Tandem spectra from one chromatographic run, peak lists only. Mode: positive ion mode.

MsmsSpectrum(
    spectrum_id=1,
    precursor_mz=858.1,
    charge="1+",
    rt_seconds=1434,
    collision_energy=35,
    ms2=[(454.5,20),(455.5,19),(517.3,14),(518.3,22),(813.4,59),(814.6,22),(827.3,18),(835.4,26),(839.4,100),(840.5,92),(841.6,15),(842.6,18),(845.7,42),(846.5,30)]
)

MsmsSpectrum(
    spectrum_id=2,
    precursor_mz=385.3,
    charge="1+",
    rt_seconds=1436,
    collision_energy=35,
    ms2=[(158.2,7),(175.0,98),(272.2,6),(298.2,6),(323.2,10),(332.2,14),(341.1,6),(349.2,100),(350.3,6),(351.2,4),(367.2,49),(368.3,21)]
)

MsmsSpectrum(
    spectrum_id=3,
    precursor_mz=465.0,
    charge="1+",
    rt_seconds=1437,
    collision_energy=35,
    ms2=[(445.0,100),(447.0,31),(448.0,8)]
)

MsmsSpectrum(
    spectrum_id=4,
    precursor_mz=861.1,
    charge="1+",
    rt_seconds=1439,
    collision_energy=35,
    ms2=[(441.0,67),(443.0,27),(603.4,18),(651.1,67),(652.1,100),(716.5,24),(761.4,27),(818.4,25),(836.4,22),(842.6,45),(843.7,53),(844.7,69),(845.5,65),(846.4,19)]
)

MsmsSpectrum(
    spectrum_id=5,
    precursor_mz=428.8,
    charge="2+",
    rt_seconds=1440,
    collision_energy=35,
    ms2=[(185.0,4),(367.2,5),(385.4,5),(410.1,4),(419.8,100),(472.3,23),(571.4,10),(672.5,47),(725.5,5),(743.5,22)]
)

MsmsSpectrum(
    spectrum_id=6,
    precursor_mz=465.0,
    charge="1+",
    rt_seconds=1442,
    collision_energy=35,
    ms2=[(445.1,100),(447.0,28),(448.0,7)]
)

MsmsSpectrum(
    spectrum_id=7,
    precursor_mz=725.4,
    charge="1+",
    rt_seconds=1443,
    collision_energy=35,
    ms2=[(255.2,40),(272.2,21),(320.2,13),(326.3,11),(385.3,11),(408.2,14),(426.3,21),(436.2,16),(454.4,45),(597.5,24),(664.4,100),(681.5,29),(707.5,97),(708.5,50)]
)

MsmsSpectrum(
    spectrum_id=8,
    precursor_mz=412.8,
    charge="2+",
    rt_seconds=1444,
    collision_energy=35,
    ms2=[(306.1,5),(325.2,6),(327.8,100),(353.1,6),(363.3,17),(391.3,26),(403.7,4),(472.3,23)]
)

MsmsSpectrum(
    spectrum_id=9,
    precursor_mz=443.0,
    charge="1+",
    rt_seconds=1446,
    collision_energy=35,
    ms2=[(156.0,6),(200.0,35),(232.0,9),(234.0,4),(265.1,32),(266.0,100),(323.0,14),(336.1,13),(425.3,10),(426.1,41)]
)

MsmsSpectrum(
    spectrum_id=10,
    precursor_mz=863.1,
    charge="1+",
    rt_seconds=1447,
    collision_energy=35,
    ms2=[(440.9,50),(442.2,16),(651.0,72),(651.7,42),(652.3,100),(716.6,18),(828.4,27),(836.5,21),(842.7,57),(843.6,28),(844.5,56),(845.5,70),(846.4,24),(847.2,27)]
)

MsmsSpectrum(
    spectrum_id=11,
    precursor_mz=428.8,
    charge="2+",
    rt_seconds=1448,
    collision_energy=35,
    ms2=[(185.1,4),(286.2,4),(340.9,9),(367.1,5),(385.2,7),(410.2,5),(419.8,100),(472.4,22),(571.5,9),(672.5,49),(725.6,5),(743.5,25)]
)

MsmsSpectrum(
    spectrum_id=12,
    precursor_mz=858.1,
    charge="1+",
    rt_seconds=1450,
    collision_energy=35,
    ms2=[(454.3,16),(455.4,10),(517.4,10),(518.4,15),(646.4,20),(812.8,10),(813.5,42),(814.5,14),(827.5,15),(839.5,100),(840.5,73),(841.5,13),(845.8,27),(846.4,10)]
)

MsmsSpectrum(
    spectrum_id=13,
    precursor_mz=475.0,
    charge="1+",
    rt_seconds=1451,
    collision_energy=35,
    ms2=[(256.2,5),(264.0,4),(266.0,21),(295.8,22),(297.1,4),(298.0,12),(429.9,6),(438.9,5),(456.5,6),(457.3,26),(458.0,100)]
)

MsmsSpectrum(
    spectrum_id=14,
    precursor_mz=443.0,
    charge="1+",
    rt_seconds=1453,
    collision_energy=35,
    ms2=[(156.0,6),(200.0,35),(232.0,9),(265.0,26),(266.0,100),(323.1,16),(336.1,11),(425.4,11),(426.1,42)]
)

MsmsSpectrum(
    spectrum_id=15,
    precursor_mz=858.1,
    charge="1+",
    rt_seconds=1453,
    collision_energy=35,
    ms2=[(455.3,18),(518.5,11),(568.3,10),(647.2,13),(797.1,10),(813.7,49),(814.7,12),(821.6,13),(824.1,10),(838.2,10),(839.6,100),(840.7,99),(841.5,55),(845.7,21)]
)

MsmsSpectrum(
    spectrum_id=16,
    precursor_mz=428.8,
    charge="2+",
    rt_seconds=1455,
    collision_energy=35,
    ms2=[(185.0,5),(341.1,5),(367.1,5),(385.3,8),(410.1,9),(419.8,100),(472.3,22),(571.4,9),(672.5,46),(725.4,5),(743.6,24)]
)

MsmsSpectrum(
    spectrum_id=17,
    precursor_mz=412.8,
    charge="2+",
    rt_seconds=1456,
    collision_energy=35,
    ms2=[(272.2,5),(306.1,6),(325.3,5),(327.7,100),(353.2,7),(363.2,20),(391.3,24),(404.0,5),(472.3,22)]
)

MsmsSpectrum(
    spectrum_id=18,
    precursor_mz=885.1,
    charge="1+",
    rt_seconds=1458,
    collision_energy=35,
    ms2=[(445.1,36),(462.0,45),(463.2,25),(464.0,64),(465.1,80),(513.3,30),(674.3,33),(708.1,27),(783.5,22),(840.4,23),(864.8,45),(866.5,100),(867.2,69),(868.3,56)]
)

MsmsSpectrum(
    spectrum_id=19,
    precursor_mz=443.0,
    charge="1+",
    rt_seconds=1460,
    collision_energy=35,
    ms2=[(156.0,6),(200.0,36),(232.0,8),(234.1,4),(265.0,29),(266.0,100),(323.0,15),(336.0,13),(425.2,9),(426.1,46)]
)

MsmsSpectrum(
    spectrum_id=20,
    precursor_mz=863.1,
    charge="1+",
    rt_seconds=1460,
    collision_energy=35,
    ms2=[(441.0,23),(443.0,21),(603.4,15),(650.9,48),(651.7,24),(652.4,71),(716.3,16),(761.3,24),(828.4,17),(842.6,19),(843.7,24),(844.5,42),(845.4,42),(847.1,100)]
)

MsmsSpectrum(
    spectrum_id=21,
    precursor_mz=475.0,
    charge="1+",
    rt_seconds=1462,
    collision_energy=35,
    ms2=[(263.8,4),(266.0,19),(295.9,18),(298.0,11),(429.9,6),(439.0,4),(456.9,20),(457.9,100)]
)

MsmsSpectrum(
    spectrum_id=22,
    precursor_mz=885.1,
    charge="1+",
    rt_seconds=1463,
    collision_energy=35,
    ms2=[(445.0,40),(447.2,26),(460.0,28),(462.0,62),(464.1,46),(465.0,100),(513.3,47),(708.1,27),(840.5,50),(864.1,29),(865.0,92),(866.3,59),(867.3,88),(868.3,75)]
)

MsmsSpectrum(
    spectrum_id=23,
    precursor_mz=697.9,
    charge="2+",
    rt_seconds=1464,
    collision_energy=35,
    ms2=[(436.3,16),(489.3,12),(497.5,28),(552.4,15),(589.8,20),(590.6,14),(626.4,13),(669.3,12),(679.4,37),(680.3,27),(688.9,100),(713.4,12),(978.5,21),(1178.7,13)]
)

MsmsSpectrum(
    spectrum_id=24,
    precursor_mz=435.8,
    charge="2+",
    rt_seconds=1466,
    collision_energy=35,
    ms2=[(426.9,20),(472.3,5),(672.5,16),(743.5,100),(744.5,22)]
)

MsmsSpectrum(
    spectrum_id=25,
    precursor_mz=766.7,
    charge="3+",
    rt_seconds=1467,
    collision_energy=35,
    ms2=[(322.2,65),(400.2,35),(529.4,39),(652.3,39),(664.8,37),(714.4,63),(722.4,34),(748.3,45),(749.2,100),(749.9,53),(755.4,35),(871.6,31),(885.5,56),(949.9,73)]
)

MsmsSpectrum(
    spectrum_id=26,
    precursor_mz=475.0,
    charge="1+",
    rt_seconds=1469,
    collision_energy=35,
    ms2=[(263.9,5),(265.9,22),(295.9,20),(297.1,4),(298.0,12),(429.8,6),(439.0,5),(457.2,27),(458.0,100)]
)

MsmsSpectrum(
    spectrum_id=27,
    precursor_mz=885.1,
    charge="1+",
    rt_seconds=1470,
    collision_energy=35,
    ms2=[(445.1,18),(462.0,35),(463.3,26),(464.1,48),(465.1,58),(674.5,14),(783.0,22),(848.5,14),(860.4,43),(864.9,29),(866.7,100),(867.5,61),(868.3,22),(869.6,15)]
)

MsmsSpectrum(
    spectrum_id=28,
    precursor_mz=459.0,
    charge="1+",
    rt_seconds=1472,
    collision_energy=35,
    ms2=[(250.0,7),(331.1,7),(338.9,41),(352.0,19),(383.0,100),(440.4,6),(441.4,17),(442.1,24)]
)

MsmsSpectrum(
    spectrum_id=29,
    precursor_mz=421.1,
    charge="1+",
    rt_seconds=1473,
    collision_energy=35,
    ms2=[(210.1,100),(403.0,7),(404.0,29)]
)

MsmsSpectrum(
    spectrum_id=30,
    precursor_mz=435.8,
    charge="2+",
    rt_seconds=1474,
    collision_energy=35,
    ms2=[(427.0,19),(472.3,6),(672.5,18),(743.5,100),(744.6,22)]
)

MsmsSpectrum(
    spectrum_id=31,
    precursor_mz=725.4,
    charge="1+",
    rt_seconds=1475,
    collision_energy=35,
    ms2=[(255.1,37),(272.1,19),(320.3,13),(336.9,10),(385.3,15),(420.3,11),(426.2,19),(436.2,15),(454.3,58),(597.3,12),(664.4,66),(681.4,27),(707.5,100),(708.5,31)]
)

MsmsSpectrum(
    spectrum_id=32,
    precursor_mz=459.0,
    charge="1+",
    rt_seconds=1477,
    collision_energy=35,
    ms2=[(250.0,6),(331.1,9),(338.9,40),(352.1,16),(383.0,100),(440.5,8),(441.3,14),(442.1,29)]
)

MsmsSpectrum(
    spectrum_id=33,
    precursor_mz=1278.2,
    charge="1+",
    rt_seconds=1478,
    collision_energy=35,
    ms2=[(921.5,23),(985.4,39),(1006.5,37),(1149.7,25),(1150.6,26),(1158.4,25),(1195.3,22),(1214.6,32),(1241.3,30),(1242.7,33),(1246.3,31),(1258.0,27),(1259.6,87),(1260.6,100)]
)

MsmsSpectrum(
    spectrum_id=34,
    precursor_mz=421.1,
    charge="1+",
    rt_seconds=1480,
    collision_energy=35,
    ms2=[(210.0,100),(403.2,10),(404.1,31)]
)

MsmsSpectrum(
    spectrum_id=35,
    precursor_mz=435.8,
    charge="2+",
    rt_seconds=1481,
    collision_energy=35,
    ms2=[(427.0,17),(472.4,5),(672.5,17),(743.5,100),(744.6,12)]
)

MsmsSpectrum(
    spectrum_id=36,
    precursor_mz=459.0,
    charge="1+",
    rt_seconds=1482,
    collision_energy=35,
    ms2=[(250.0,8),(331.1,8),(338.9,43),(352.0,19),(383.0,100),(440.3,6),(441.1,14),(442.0,32)]
)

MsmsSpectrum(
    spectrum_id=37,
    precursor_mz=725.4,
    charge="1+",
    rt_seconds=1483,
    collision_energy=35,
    ms2=[(255.2,34),(272.1,17),(320.2,14),(408.3,11),(426.3,17),(436.3,15),(454.4,47),(597.5,15),(664.5,66),(681.5,21),(690.4,10),(695.5,14),(707.4,100),(708.4,49)]
)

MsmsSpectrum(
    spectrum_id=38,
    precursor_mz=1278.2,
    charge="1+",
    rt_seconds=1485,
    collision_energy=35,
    ms2=[(803.2,35),(809.6,31),(857.5,50),(985.0,30),(1031.1,55),(1071.3,31),(1106.6,35),(1159.7,38),(1217.6,36),(1228.0,49),(1228.6,28),(1250.4,52),(1259.3,84),(1260.4,100)]
)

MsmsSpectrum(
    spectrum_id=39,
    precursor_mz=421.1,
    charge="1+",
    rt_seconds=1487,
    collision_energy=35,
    ms2=[(210.0,100),(403.2,11),(404.0,26)]
)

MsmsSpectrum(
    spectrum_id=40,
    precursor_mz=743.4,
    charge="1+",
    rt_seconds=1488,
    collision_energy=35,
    ms2=[(255.2,24),(272.1,14),(320.2,20),(337.0,15),(385.2,5),(436.2,18),(454.3,13),(472.3,10),(571.5,6),(681.5,6),(699.5,55),(713.5,10),(725.6,100),(726.6,14)]
)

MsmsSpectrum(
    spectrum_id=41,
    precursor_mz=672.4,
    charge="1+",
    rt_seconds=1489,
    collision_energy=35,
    ms2=[(212.1,6),(255.1,39),(270.1,7),(272.2,12),(383.2,4),(385.3,5),(472.3,6),(593.4,6),(610.5,5),(628.5,100),(637.6,7),(642.5,7),(654.4,33),(655.4,14)]
)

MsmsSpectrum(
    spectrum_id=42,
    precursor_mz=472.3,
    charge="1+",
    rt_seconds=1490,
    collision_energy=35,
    ms2=[(140.1,7),(158.1,9),(175.1,18),(212.1,12),(255.1,100),(272.2,36),(280.1,6),(442.4,17),(454.3,16),(455.2,9)]
)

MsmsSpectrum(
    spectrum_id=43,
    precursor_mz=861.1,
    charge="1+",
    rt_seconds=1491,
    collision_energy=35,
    ms2=[(443.0,24),(445.1,12),(650.9,24),(652.0,14),(716.5,16),(734.3,12),(817.8,19),(827.5,15),(828.4,12),(842.2,13),(843.6,21),(844.5,60),(845.5,100),(846.2,15)]
)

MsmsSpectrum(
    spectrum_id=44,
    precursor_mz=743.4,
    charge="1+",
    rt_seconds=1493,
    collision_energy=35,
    ms2=[(255.3,22),(272.2,15),(320.2,20),(337.1,15),(385.2,6),(436.2,16),(454.3,12),(472.3,8),(571.4,6),(681.4,6),(699.5,54),(713.5,9),(725.5,100),(726.5,15)]
)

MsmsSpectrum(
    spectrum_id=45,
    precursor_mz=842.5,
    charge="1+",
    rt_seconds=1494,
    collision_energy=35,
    ms2=[(255.1,15),(272.2,14),(353.1,9),(436.1,46),(454.2,22),(472.3,13),(535.2,29),(553.3,24),(571.4,15),(780.5,11),(798.6,75),(812.6,18),(824.6,100),(825.5,19)]
)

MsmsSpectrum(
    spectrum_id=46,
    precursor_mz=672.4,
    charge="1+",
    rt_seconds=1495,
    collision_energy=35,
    ms2=[(212.1,4),(255.1,41),(270.2,7),(272.2,12),(368.3,5),(385.2,5),(472.3,6),(593.5,6),(610.4,5),(628.4,100),(637.5,7),(642.5,7),(654.4,35),(655.4,17)]
)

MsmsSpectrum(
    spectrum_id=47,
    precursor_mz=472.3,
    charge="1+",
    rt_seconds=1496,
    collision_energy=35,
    ms2=[(140.1,7),(158.1,9),(175.1,19),(212.1,14),(254.3,12),(255.2,100),(272.1,42),(280.1,7),(442.3,18),(454.3,20),(455.4,10)]
)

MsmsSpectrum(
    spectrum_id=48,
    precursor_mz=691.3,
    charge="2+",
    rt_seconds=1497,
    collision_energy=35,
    ms2=[(333.2,30),(446.3,42),(575.3,50),(590.3,47),(599.4,49),(673.7,48),(738.4,42),(852.5,36),(936.5,19),(939.6,91),(1049.5,40),(1068.6,100),(1178.5,64),(1197.5,81)]
)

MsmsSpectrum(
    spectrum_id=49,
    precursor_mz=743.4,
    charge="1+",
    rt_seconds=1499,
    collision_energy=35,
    ms2=[(255.1,27),(272.2,14),(320.2,19),(337.1,18),(436.1,17),(454.3,13),(472.3,9),(664.5,7),(681.5,8),(699.5,56),(713.5,11),(724.9,8),(725.5,100),(726.5,15)]
)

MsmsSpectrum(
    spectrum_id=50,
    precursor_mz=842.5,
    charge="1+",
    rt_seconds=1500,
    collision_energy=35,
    ms2=[(255.2,12),(272.2,13),(353.1,8),(436.1,46),(454.3,18),(472.3,10),(535.3,28),(553.2,24),(571.5,13),(780.5,10),(798.5,71),(812.6,16),(824.5,100),(825.6,18)]
)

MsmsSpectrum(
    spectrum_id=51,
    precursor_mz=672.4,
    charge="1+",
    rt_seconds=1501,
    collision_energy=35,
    ms2=[(212.2,4),(255.1,39),(270.1,8),(272.1,13),(385.3,6),(472.3,7),(593.5,6),(610.5,5),(619.4,5),(628.4,100),(637.5,7),(642.5,7),(654.4,33),(655.4,17)]
)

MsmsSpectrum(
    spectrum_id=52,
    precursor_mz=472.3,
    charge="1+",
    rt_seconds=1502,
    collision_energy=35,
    ms2=[(140.0,7),(158.1,9),(175.1,16),(212.1,12),(255.1,100),(272.2,39),(280.2,6),(442.3,18),(454.4,16),(455.3,9)]
)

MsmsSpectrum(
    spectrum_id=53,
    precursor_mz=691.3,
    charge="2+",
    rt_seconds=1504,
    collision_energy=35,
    ms2=[(333.1,32),(446.4,41),(575.3,53),(590.5,40),(599.4,69),(605.3,22),(673.6,65),(738.5,38),(852.5,40),(939.5,100),(1049.5,35),(1068.5,82),(1178.4,70),(1197.6,82)]
)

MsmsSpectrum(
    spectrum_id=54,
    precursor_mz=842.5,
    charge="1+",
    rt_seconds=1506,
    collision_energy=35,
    ms2=[(255.1,15),(272.2,18),(353.1,9),(436.1,48),(454.2,21),(472.3,15),(535.2,30),(553.3,25),(571.4,15),(780.5,11),(798.5,80),(812.5,17),(824.6,100),(825.6,15)]
)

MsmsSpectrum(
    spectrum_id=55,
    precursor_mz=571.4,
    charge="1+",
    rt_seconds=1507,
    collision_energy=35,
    ms2=[(175.2,6),(212.1,14),(254.3,11),(255.2,64),(272.1,23),(354.3,9),(368.2,17),(385.3,7),(454.3,6),(535.4,7),(536.3,6),(541.4,17),(553.3,100),(554.5,29)]
)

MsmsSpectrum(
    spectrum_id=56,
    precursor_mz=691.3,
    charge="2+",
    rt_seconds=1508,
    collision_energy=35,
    ms2=[(333.2,36),(446.3,51),(575.4,49),(590.4,50),(599.4,63),(672.6,28),(673.7,73),(738.4,40),(852.6,38),(939.5,100),(1049.5,42),(1068.7,94),(1178.5,67),(1197.6,93)]
)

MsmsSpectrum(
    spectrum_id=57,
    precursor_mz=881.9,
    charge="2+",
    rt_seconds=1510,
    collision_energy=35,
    ms2=[(460.0,78),(461.1,49),(530.5,58),(644.4,33),(704.4,25),(761.0,40),(837.5,33),(863.4,45),(864.2,69),(1106.5,27),(1221.6,100),(1233.5,24),(1407.6,38),(1545.7,26)]
)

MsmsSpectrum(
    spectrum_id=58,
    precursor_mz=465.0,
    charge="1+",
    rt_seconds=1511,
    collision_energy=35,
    ms2=[(256.0,5),(445.1,100),(446.3,22),(447.0,88),(448.1,24),(455.6,4),(456.4,6)]
)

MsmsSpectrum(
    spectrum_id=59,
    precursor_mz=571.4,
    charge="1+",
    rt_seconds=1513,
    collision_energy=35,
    ms2=[(175.0,7),(212.2,18),(254.6,19),(255.2,82),(272.2,31),(354.2,12),(368.3,22),(385.3,8),(454.3,8),(535.2,12),(541.5,22),(552.8,17),(553.5,100),(554.4,36)]
)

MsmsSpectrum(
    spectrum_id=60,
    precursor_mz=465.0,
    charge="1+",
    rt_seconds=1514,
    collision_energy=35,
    ms2=[(255.9,5),(445.1,95),(446.4,18),(447.1,100),(448.2,26),(455.9,4)]
)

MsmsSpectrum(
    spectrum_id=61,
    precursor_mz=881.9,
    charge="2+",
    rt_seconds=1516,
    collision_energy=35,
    ms2=[(460.0,60),(462.0,47),(530.4,77),(644.4,27),(704.4,32),(761.1,50),(837.5,34),(855.3,30),(859.5,26),(863.6,26),(864.5,65),(1221.6,100),(1222.6,43),(1233.5,30)]
)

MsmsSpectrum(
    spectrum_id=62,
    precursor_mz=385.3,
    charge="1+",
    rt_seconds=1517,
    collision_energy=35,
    ms2=[(158.2,5),(175.1,84),(272.2,5),(298.2,5),(323.3,9),(332.2,14),(341.1,14),(349.3,100),(350.2,6),(351.3,7),(357.2,6),(366.6,8),(367.3,53),(368.2,23)]
)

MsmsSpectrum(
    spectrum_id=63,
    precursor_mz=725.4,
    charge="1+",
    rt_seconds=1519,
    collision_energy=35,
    ms2=[(254.2,13),(255.2,43),(272.2,17),(426.3,16),(454.3,52),(597.4,18),(611.1,31),(664.5,81),(681.4,39),(690.6,14),(695.4,18),(706.9,34),(707.5,100),(708.3,67)]
)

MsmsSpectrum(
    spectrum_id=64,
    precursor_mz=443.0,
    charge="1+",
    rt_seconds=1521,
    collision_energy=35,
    ms2=[(156.1,6),(200.0,35),(232.1,10),(234.0,4),(265.0,29),(266.0,100),(323.1,15),(336.1,14),(425.1,12),(426.0,48)]
)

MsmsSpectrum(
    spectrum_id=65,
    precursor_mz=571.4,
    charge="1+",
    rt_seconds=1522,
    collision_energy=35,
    ms2=[(212.2,14),(254.4,8),(255.1,83),(271.7,11),(272.4,23),(354.2,13),(368.2,20),(385.3,10),(454.3,8),(535.3,9),(541.4,25),(552.9,20),(553.5,100),(554.4,32)]
)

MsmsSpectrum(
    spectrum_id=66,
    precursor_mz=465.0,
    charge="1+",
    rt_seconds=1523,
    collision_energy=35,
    ms2=[(256.1,5),(445.0,92),(446.3,23),(447.0,100),(448.0,27),(455.7,5)]
)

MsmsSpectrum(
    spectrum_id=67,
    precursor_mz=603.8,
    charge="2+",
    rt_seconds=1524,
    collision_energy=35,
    ms2=[(393.0,7),(489.0,6),(490.3,8),(524.3,12),(572.9,6),(583.0,9),(585.2,42),(586.2,44),(587.2,7),(593.3,7),(594.7,100),(666.4,8),(866.4,7),(979.7,8)]
)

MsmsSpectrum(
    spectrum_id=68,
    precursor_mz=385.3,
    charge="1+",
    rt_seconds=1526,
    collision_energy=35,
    ms2=[(158.1,7),(175.1,94),(266.1,6),(272.1,6),(298.2,5),(323.2,10),(332.2,14),(340.9,21),(349.3,100),(350.2,7),(351.3,6),(366.4,8),(367.2,51),(368.1,28)]
)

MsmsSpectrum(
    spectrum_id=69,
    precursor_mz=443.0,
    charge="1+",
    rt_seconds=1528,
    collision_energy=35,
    ms2=[(155.9,6),(200.0,37),(232.1,10),(234.1,5),(265.0,30),(266.0,100),(323.0,16),(336.0,13),(424.0,6),(425.3,21),(426.1,48)]
)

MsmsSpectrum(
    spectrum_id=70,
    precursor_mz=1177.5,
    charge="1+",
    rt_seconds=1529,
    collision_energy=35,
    ms2=[(903.4,12),(932.4,11),(946.4,16),(956.5,30),(965.3,39),(974.3,27),(1000.4,11),(1017.3,11),(1027.4,84),(1045.4,100),(1142.4,19),(1158.7,18),(1159.7,54),(1160.5,61)]
)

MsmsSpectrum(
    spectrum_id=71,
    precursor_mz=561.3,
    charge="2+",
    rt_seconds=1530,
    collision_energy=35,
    ms2=[(374.2,4),(542.7,7),(543.3,8),(544.1,17),(551.6,7),(552.5,100),(774.4,5),(887.2,6),(892.5,8)]
)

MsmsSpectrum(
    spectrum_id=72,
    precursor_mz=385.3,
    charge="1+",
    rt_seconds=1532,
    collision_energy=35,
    ms2=[(158.1,7),(175.1,100),(266.0,9),(298.3,6),(323.2,10),(332.2,17),(333.0,5),(339.2,5),(341.0,16),(349.2,98),(351.2,6),(365.1,5),(367.2,65),(368.2,31)]
)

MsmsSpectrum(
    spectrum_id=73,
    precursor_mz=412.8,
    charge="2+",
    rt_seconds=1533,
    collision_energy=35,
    ms2=[(272.2,4),(306.3,8),(325.2,5),(326.8,5),(327.7,100),(328.3,7),(353.1,7),(363.4,19),(391.4,26),(394.3,9),(395.2,7),(396.7,6),(403.6,5),(472.3,20)]
)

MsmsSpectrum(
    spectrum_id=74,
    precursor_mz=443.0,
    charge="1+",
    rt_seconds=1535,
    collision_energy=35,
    ms2=[(156.0,6),(200.0,37),(231.9,10),(265.0,35),(266.0,100),(323.1,16),(336.1,13),(424.2,7),(425.3,19),(426.1,53)]
)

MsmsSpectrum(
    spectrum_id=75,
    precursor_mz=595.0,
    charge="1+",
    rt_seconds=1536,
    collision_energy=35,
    ms2=[(232.0,14),(264.9,13),(266.0,75),(352.2,41),(386.1,18),(418.1,100),(472.1,15),(475.1,49),(481.0,10),(561.2,11),(563.0,11),(576.2,10),(577.2,28),(578.2,62)]
)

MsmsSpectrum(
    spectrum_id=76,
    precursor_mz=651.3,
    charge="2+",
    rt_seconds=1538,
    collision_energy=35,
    ms2=[(440.9,100),(514.2,19),(559.4,24),(603.4,26),(632.3,20),(633.1,47),(634.2,39),(641.4,19),(642.1,20),(788.5,65),(859.5,34),(988.5,31),(1056.5,18),(1117.5,23)]
)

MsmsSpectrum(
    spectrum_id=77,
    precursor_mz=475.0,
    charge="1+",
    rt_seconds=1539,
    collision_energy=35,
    ms2=[(232.0,13),(256.1,6),(257.1,4),(265.4,10),(266.1,69),(295.9,19),(298.0,10),(429.8,9),(431.2,7),(439.0,5),(440.1,4),(456.3,13),(457.1,30),(458.0,100)]
)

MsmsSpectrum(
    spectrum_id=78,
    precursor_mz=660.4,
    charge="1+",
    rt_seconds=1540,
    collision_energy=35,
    ms2=[(338.2,7),(339.2,5),(442.1,5),(443.3,5),(452.1,54),(460.3,6),(470.2,70),(488.2,100),(602.8,6),(613.9,6),(641.5,9),(642.3,38),(643.4,9),(650.8,9)]
)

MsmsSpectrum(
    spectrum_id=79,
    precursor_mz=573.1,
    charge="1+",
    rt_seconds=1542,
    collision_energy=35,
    ms2=[(178.0,5),(210.0,100),(255.1,14),(256.1,11),(272.2,4),(382.9,11),(404.1,5),(421.0,6),(458.5,6),(459.1,39),(542.4,5),(554.4,33),(555.4,47),(556.1,39)]
)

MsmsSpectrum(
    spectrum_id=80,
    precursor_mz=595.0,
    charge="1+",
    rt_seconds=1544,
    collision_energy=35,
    ms2=[(232.0,16),(265.0,13),(266.0,63),(352.1,37),(386.1,17),(418.1,100),(472.2,15),(475.1,44),(481.1,7),(488.1,8),(563.1,9),(576.2,8),(577.3,22),(578.1,44)]
)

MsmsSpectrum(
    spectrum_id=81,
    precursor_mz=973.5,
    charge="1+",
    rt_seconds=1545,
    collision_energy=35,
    ms2=[(385.3,4),(402.2,13),(441.0,4),(713.5,7),(714.5,9),(731.5,100),(937.5,5),(938.5,8),(939.5,4),(943.6,5),(955.0,13),(955.8,38),(956.6,46)]
)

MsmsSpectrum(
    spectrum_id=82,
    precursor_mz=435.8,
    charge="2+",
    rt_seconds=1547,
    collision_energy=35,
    ms2=[(426.4,5),(427.0,16),(472.4,5),(672.5,16),(743.5,100),(744.5,20)]
)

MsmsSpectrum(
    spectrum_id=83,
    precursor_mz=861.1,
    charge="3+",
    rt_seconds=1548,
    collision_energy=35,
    ms2=[(402.2,8),(731.5,23),(791.4,64),(825.4,11),(834.2,8),(840.0,10),(842.5,100),(843.6,58),(879.0,9),(965.6,55),(966.2,23),(1001.3,27),(1081.3,45),(1174.3,22)]
)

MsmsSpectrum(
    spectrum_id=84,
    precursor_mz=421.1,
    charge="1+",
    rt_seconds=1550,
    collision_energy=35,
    ms2=[(210.0,100),(403.2,16),(404.1,31)]
)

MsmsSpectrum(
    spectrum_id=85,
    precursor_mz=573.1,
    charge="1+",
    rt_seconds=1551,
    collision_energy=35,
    ms2=[(178.0,4),(210.0,100),(255.1,10),(256.1,6),(383.0,8),(403.9,5),(421.0,6),(459.0,28),(553.9,7),(554.7,32),(555.9,60)]
)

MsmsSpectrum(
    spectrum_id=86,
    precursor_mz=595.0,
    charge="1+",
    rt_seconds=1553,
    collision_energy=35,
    ms2=[(232.0,15),(265.1,13),(266.1,64),(352.0,37),(386.1,17),(418.1,100),(419.1,7),(472.1,16),(475.1,45),(488.0,8),(561.3,8),(576.3,7),(577.1,17),(578.1,44)]
)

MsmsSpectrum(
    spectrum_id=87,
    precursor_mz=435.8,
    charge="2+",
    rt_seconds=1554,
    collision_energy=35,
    ms2=[(426.7,16),(427.4,4),(472.3,7),(672.6,16),(743.5,100),(744.6,17)]
)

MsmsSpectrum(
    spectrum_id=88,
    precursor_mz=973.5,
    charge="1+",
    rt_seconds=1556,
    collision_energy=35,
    ms2=[(402.4,14),(441.0,6),(713.5,5),(714.5,11),(731.4,100),(860.2,5),(908.6,24),(909.6,34),(937.5,9),(938.6,9),(943.5,10),(954.5,7),(955.5,52),(956.6,63)]
)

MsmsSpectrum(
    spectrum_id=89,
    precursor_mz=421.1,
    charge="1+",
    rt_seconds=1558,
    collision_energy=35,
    ms2=[(210.0,100),(402.2,4),(403.2,16),(404.1,31)]
)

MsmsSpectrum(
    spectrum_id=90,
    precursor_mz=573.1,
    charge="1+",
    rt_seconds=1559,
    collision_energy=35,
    ms2=[(178.1,5),(210.0,100),(255.1,7),(256.2,7),(383.0,6),(404.0,5),(421.0,7),(459.0,19),(538.2,5),(554.5,24),(555.8,72)]
)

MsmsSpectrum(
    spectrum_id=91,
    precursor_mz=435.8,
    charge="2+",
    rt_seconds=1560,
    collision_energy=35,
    ms2=[(417.0,4),(418.1,5),(426.8,15),(427.4,5),(472.3,5),(672.4,20),(743.5,100),(744.6,22)]
)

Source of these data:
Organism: Homo sapiens
Acquired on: Thermo LTQ XL
Method: gel loaded with 2ug_Protein
Fraction: gel slice A
Material: sweat
Treatment: exercise on treadmill
Run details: chromatography: Reversed phase; Easy-Spray PepMap 50µm x 150µm, 100Å, 2µm
Data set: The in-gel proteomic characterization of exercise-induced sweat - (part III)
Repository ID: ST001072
